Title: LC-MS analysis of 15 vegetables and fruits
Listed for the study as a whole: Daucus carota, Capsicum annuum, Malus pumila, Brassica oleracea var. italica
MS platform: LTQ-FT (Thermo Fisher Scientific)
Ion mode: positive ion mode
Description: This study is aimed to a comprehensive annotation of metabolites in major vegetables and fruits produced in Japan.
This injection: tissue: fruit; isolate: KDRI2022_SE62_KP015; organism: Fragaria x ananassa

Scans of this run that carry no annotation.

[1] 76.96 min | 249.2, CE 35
(100.8,90),(114.9,337),
(116.9,125),(172.9,999),
(175.1,118),(189.1,42),
(191.0,37),(221.2,38),
(231.1,155)

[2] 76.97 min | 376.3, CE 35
(131.0,110),(167.1,109),
(182.9,78),(239.7,95),
(270.9,146),(312.3,164),
(314.4,95),(316.4,125),
(327.1,85),(340.7,173),
(341.4,540),(345.0,99),
(358.3,366),(359.1,999)

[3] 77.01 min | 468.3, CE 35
(184.1,271),(450.3,999),
(468.5,59)

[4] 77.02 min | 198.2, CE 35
(69.0,484),(80.9,473),
(82.9,787),(92.9,340),
(94.9,487),(97.0,999),
(99.9,401),(107.0,562),
(111.1,326),(114.0,310),
(121.0,369),(125.0,216),
(128.0,232),(180.1,329)

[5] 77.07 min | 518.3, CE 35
(184.1,430),(271.1,70),
(500.4,999)

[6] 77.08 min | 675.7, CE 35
(310.1,430),(326.1,483),
(357.6,567),(412.2,542),
(503.3,426),(577.2,583),
(597.9,739),(618.9,475),
(639.6,822),(640.8,479),
(643.1,791),(648.4,999),
(656.6,710),(657.5,679)

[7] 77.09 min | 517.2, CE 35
(197.0,238),(251.0,223),
(255.1,194),(267.1,776),
(291.3,310),(293.1,999),
(333.0,225),(380.3,199),
(459.2,266),(467.4,329),
(485.9,226),(498.5,477),
(499.2,813),(500.4,299)

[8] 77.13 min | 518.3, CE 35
(184.0,351),(500.4,999)

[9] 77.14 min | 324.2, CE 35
(268.1,999)

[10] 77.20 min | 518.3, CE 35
(184.0,328),(500.3,999)

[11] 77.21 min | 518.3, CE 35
(184.0,292),(185.0,67),
(271.1,113),(500.4,233),
(501.3,999)

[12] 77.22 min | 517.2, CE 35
(235.0,304),(267.0,458),
(275.0,259),(285.2,246),
(293.1,248),(313.5,519),
(329.0,371),(350.9,587),
(375.1,524),(384.6,593),
(485.2,578),(498.1,999),
(498.8,450),(499.5,819)

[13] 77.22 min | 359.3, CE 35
(251.1,110),(265.3,60),
(271.0,59),(279.2,38),
(286.8,33),(299.5,31),
(317.9,48),(323.1,98),
(341.2,999),(349.7,51)

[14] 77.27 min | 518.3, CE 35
(184.0,382),(185.0,76),
(271.0,66),(500.6,322),
(501.4,999)

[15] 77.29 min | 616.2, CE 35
(543.3,45),(557.2,999),
(558.3,373),(598.3,45)

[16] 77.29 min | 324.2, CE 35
(268.1,999)

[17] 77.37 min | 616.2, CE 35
(543.2,39),(557.3,999),
(558.3,334),(598.3,39)

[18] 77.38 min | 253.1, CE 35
(129.9,133),(150.9,844),
(152.0,690),(162.1,125),
(176.0,115),(198.1,130),
(206.1,357),(208.1,242),
(212.1,196),(218.1,489),
(226.1,307),(236.0,999),
(239.2,267),(253.3,135)

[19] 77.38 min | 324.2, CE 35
(212.1,35),(268.1,999)

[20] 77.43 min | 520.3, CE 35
(184.1,221),(185.0,107),
(186.0,63),(335.3,94),
(501.5,250),(502.4,999)

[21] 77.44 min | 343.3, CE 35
(325.2,999)

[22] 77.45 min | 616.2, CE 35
(543.2,57),(557.2,999),
(558.2,349),(598.3,49)

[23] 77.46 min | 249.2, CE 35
(100.9,63),(114.9,266),
(116.9,113),(173.0,999),
(174.9,85),(203.0,38),
(231.1,129)

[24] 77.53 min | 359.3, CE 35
(247.3,70),(251.3,138),
(265.3,56),(278.8,85),
(299.3,32),(313.3,52),
(315.1,53),(323.3,112),
(341.3,999)

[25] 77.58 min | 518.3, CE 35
(184.1,282),(500.4,999)

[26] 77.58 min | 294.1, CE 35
(104.9,43),(115.0,38),
(128.9,88),(135.0,557),
(142.0,123),(189.1,32),
(204.1,42),(207.1,44),
(209.1,967),(225.0,313),
(249.2,82),(275.5,55),
(276.1,999)

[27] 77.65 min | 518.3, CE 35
(184.0,327),(500.4,999)

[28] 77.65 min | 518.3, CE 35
(184.0,427),(185.0,60),
(271.1,114),(500.4,704),
(501.4,999)

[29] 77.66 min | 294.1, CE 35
(114.9,47),(129.0,89),
(135.0,534),(142.0,124),
(204.1,36),(207.0,37),
(209.1,915),(225.1,387),
(276.1,999)

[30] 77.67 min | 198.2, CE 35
(68.8,449),(80.9,491),
(82.8,772),(92.9,377),
(94.9,452),(96.9,999),
(99.9,364),(106.9,516),
(111.0,295),(114.0,296),
(121.0,450),(125.0,234),
(128.0,251),(180.0,358)

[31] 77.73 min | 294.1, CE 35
(115.0,38),(128.9,86),
(132.8,30),(135.0,433),
(142.0,134),(189.1,60),
(209.0,905),(225.1,446),
(276.1,999)

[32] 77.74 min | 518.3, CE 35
(184.1,307),(500.4,999)

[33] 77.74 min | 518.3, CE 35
(184.0,382),(185.1,71),
(271.0,215),(500.5,349),
(501.4,999)

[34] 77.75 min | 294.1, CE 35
(135.0,106),(135.9,100),
(143.0,64),(209.1,130),
(210.0,362),(225.2,31),
(226.1,142),(277.1,999)

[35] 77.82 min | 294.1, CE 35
(134.9,158),(135.9,172),
(141.8,56),(142.9,36),
(190.0,33),(208.9,139),
(210.1,574),(225.3,50),
(226.1,173),(277.2,999)

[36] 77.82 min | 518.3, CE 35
(184.0,455),(185.0,72),
(271.0,531),(500.6,603),
(501.4,999)

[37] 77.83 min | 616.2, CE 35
(543.2,50),(557.3,999),
(558.3,325)

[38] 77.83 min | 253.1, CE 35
(129.9,95),(151.0,652),
(152.0,705),(161.9,130),
(172.0,102),(175.9,150),
(192.0,158),(198.1,93),
(206.1,317),(208.0,237),
(218.0,455),(226.2,290),
(236.1,999),(239.1,226)

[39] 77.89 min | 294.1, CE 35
(129.0,43),(130.0,55),
(135.0,175),(136.0,100),
(142.0,54),(143.0,50),
(209.0,166),(210.0,653),
(225.0,44),(226.0,324),
(277.2,999)

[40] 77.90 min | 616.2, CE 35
(543.3,49),(557.3,999),
(558.3,350),(598.3,38),
(599.4,34)

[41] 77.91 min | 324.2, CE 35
(212.1,31),(268.2,999)

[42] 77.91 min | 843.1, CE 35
(351.2,558),(397.2,340),
(427.4,766),(499.1,496),
(548.9,769),(572.6,849),
(580.2,458),(617.2,999),
(668.9,499),(716.7,857),
(784.4,330),(793.2,798),
(799.5,390),(824.8,545)

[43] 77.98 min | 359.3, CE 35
(247.4,40),(251.2,193),
(265.2,113),(265.9,42),
(298.3,31),(299.6,32),
(313.3,40),(314.5,34),
(323.3,104),(341.2,999)

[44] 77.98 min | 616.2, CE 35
(543.3,44),(557.2,999),
(558.3,388),(598.3,34)

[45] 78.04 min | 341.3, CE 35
(307.2,38),(325.2,999)

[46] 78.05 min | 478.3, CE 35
(337.3,999),(460.3,74),
(478.2,39)

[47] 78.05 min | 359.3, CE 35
(251.2,122),(265.3,63),
(299.3,40),(315.4,73),
(323.3,73),(341.2,999)

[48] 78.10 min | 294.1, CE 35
(114.9,65),(129.0,58),
(134.9,407),(142.0,254),
(204.0,34),(209.1,999),
(225.1,368),(276.2,889)

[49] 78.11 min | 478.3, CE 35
(337.3,999),(460.3,52)

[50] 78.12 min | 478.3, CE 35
(337.4,259),(338.3,999),
(461.4,57)

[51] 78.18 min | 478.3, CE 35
(337.3,999),(460.3,39)

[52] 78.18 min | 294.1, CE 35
(114.9,39),(129.0,92),
(135.0,397),(142.0,116),
(189.1,34),(204.0,36),
(209.1,999),(225.1,442),
(276.2,920)

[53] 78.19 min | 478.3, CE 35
(337.3,214),(338.3,999),
(461.4,47)

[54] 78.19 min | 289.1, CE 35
(124.9,132),(126.9,80),
(151.2,60),(171.2,110),
(202.9,121),(220.1,999),
(225.2,60),(240.9,67),
(247.2,68),(253.1,221),
(256.2,70),(271.1,416),
(272.1,63),(280.4,194)

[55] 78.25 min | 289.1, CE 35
(124.9,65),(126.8,134),
(130.1,58),(165.6,57),
(171.0,96),(178.0,43),
(193.0,71),(203.1,85),
(220.1,999),(245.2,47),
(253.1,70),(256.1,43),
(270.0,70),(271.1,197)

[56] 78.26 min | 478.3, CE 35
(337.3,531),(338.3,999),
(461.3,43)

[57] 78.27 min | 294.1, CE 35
(114.9,43),(128.9,73),
(134.9,376),(142.1,135),
(207.2,37),(209.1,909),
(225.0,429),(249.1,66),
(258.7,32),(276.1,999)

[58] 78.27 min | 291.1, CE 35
(127.0,151),(128.9,590),
(163.1,68),(168.1,87),
(205.1,128),(221.1,103),
(222.1,999),(245.2,146),
(249.2,155),(262.6,82),
(272.3,146),(273.1,311),
(274.0,122),(281.7,81)

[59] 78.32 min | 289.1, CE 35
(124.9,133),(151.0,63),
(166.1,35),(177.9,63),
(194.1,46),(203.1,73),
(220.1,999),(243.0,41),
(271.1,191),(279.8,92),
(280.6,65)

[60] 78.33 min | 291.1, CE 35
(127.0,109),(129.0,384),
(167.8,66),(180.0,67),
(196.0,110),(205.0,86),
(220.0,74),(221.0,205),
(222.1,999),(245.2,101),
(249.2,127),(272.1,59),
(273.1,227),(281.3,61)

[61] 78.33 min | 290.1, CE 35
(124.9,143),(151.1,54),
(178.2,104),(193.9,155),
(195.1,60),(204.1,122),
(220.2,483),(221.1,999),
(226.6,72),(250.1,59),
(272.1,400),(273.1,444),
(280.6,136),(281.3,149)

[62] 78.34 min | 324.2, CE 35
(268.1,999)

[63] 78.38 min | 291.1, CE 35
(127.0,175),(129.0,427),
(194.0,92),(205.0,245),
(220.3,100),(221.3,235),
(222.1,999),(245.0,344),
(249.2,382),(254.9,131),
(263.3,90),(273.0,161),
(281.4,103),(282.4,128)

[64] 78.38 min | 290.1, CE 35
(124.9,75),(125.9,82),
(198.1,72),(220.1,550),
(221.1,999),(227.0,85),
(236.0,72),(243.9,91),
(254.0,101),(260.2,79),
(262.2,105),(272.1,370),
(273.0,287),(281.1,179)

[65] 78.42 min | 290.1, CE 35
(125.0,210),(125.9,195),
(179.2,101),(193.3,116),
(194.2,125),(203.1,103),
(204.1,163),(220.2,759),
(221.1,999),(227.2,105),
(244.1,129),(271.8,365),
(272.9,436),(281.3,225)

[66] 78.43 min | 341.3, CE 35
(307.2,37),(325.2,999)

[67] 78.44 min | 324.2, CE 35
(268.1,999)

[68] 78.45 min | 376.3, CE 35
(177.1,135),(215.3,161),
(226.1,138),(240.2,129),
(254.1,191),(263.1,126),
(316.3,110),(327.3,241),
(335.1,224),(341.0,266),
(347.4,197),(349.1,257),
(358.3,999),(359.2,857)

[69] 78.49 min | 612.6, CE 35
(289.3,119),(312.1,125),
(325.3,131),(326.2,140),
(357.1,354),(507.3,126),
(527.4,189),(551.2,128),
(554.9,133),(567.1,298),
(568.5,762),(594.5,999),
(595.3,640),(600.3,350)

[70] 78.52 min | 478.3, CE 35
(337.3,999),(460.4,40)

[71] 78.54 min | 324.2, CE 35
(212.0,31),(268.2,999)

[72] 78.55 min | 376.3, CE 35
(137.1,289),(227.0,206),
(255.1,228),(282.2,196),
(286.7,348),(287.6,202),
(303.6,250),(309.2,261),
(310.2,364),(316.2,348),
(340.7,472),(341.4,828),
(358.5,506),(359.2,999)

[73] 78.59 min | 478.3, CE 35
(337.4,999),(460.3,36)

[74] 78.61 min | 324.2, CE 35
(212.0,32),(268.1,999)

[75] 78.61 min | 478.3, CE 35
(303.3,41),(337.5,224),
(338.3,999),(435.3,30),
(461.3,127)

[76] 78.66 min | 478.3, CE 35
(337.3,999),(460.3,70)

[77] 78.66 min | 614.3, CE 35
(250.9,162),(323.2,293),
(333.2,100),(354.2,89),
(412.6,89),(494.2,105),
(540.2,134),(555.4,999),
(556.3,116),(572.3,300),
(573.4,224),(595.9,381),
(596.7,108),(597.5,224)

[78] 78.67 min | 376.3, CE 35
(155.0,138),(169.0,159),
(170.9,160),(206.4,102),
(271.2,107),(288.2,391),
(316.2,106),(327.2,203),
(340.2,207),(341.3,647),
(348.2,183),(357.7,250),
(358.8,999),(359.4,232)

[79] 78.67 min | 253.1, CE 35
(145.9,116),(151.0,391),
(152.0,516),(158.1,66),
(176.1,156),(187.9,80),
(190.2,87),(206.0,283),
(208.1,141),(218.1,233),
(226.3,147),(236.2,999),
(239.2,125),(253.4,64)

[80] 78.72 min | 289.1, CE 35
(124.9,199),(127.0,214),
(144.9,90),(171.0,78),
(203.0,171),(220.1,999),
(222.9,72),(230.9,83),
(243.1,57),(252.7,80),
(253.3,104),(257.2,127),
(271.0,819),(280.1,237)

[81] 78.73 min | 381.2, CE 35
(293.2,44),(321.3,45),
(323.3,49),(363.2,999),
(364.1,37)

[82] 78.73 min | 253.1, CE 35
(129.9,104),(146.1,79),
(151.1,710),(152.0,661),
(161.9,95),(172.0,111),
(176.1,179),(190.1,80),
(206.1,441),(208.0,310),
(218.1,189),(226.1,97),
(236.1,999),(239.2,157)

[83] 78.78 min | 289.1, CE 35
(106.1,114),(127.0,449),
(144.8,159),(151.1,112),
(203.1,120),(220.1,711),
(225.0,193),(229.0,126),
(240.9,200),(242.3,111),
(253.1,269),(261.1,210),
(271.1,999),(280.1,479)

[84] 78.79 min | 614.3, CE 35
(349.4,114),(353.5,131),
(410.0,151),(456.6,118),
(535.9,115),(539.2,135),
(555.4,999),(556.2,498),
(572.2,606),(573.3,202),
(579.4,110),(595.9,438),
(596.7,213),(597.5,121)

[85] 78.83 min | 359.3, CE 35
(206.9,40),(247.3,50),
(251.2,122),(265.2,86),
(271.1,30),(323.4,55),
(340.5,49),(341.2,999)

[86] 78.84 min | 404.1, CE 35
(372.2,999)

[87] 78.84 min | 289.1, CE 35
(127.0,377),(145.0,136),
(171.2,153),(220.0,461),
(223.0,272),(229.1,140),
(231.0,125),(242.9,131),
(246.2,118),(247.2,181),
(253.1,351),(260.9,181),
(271.0,999),(280.0,370)

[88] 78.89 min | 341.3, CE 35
(307.3,35),(325.2,999)

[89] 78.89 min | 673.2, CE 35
(369.1,263),(379.2,367),
(422.9,313),(484.8,265),
(497.5,270),(512.9,369),
(527.5,398),(541.4,398),
(613.7,470),(640.4,570),
(641.5,506),(642.4,280),
(654.7,999),(655.6,607)

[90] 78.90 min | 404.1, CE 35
(372.2,999)

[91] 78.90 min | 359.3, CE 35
(135.1,38),(211.1,36),
(251.2,119),(265.3,61),
(323.4,45),(341.2,999)
